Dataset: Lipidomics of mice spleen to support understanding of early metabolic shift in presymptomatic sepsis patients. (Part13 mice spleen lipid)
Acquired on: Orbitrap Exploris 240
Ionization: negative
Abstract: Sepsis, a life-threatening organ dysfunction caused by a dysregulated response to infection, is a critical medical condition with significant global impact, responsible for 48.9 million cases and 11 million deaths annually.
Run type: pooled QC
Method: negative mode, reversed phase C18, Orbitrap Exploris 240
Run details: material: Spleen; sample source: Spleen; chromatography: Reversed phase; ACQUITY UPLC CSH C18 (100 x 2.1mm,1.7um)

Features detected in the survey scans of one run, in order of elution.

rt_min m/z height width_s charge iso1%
2.01 561.131 2.1e6 6 1 58
2.01 607.137 1.9e6 6 - -
2.01 574.109 1.6e6 6 1 36
2.01 203.087 1.4e6 6 - -
2.01 299.043 1.4e6 5 - -
2.01 285.065 1.2e6 4 1 14
2.01 359.083 1.2e6 4 1 36
2.01 635.059 1.0e6 6 - -
2.01 609.135 8.5e5 6 1 40
2.01 722.009 8.4e5 10 1 44
2.01 683.054 7.4e5 8 - -
2.01 317.072 6.0e5 3 - -
2.01 625.105 5.9e5 8 - -
2.01 203.074 5.4e5 6 - -
2.01 685.003 5.2e5 5 - -
2.01 684.006 4.1e5 5 - -
2.01 315.057 3.9e5 5 - -
2.01 623.109 3.8e5 9 - -
2.01 502.858 3.4e5 8 - -
2.01 201.071 3.2e5 6 - -
2.01 681.023 3.0e5 6 - -
2.02 608.137 1.3e6 5 - -
2.02 243.053 6.8e5 5 - -
2.02 695.110 6.5e5 10 1 55
2.02 606.140 5.4e5 6 - -
2.02 656.101 5.3e5 9 - -
2.02 625.031 4.2e5 6 1 55
2.02 357.014 3.7e5 7 - -
2.02 227.495 3.6e5 6 - -
2.02 1170.193 3.1e5 7 - -
2.04 719.091 5.8e5 10 - -
2.04 560.134 5.3e5 6 - -
2.04 1122.192 5.2e5 8 - -
2.04 615.118 4.1e5 6 - -
2.04 227.022 4.0e5 5 - -
2.04 693.034 3.8e5 10 - -
2.04 810.015 3.0e5 5 - -
2.05 327.233 7.3e5 3 - -
2.05 665.063 5.4e5 6 - -
2.05 748.044 3.6e5 7 1 70
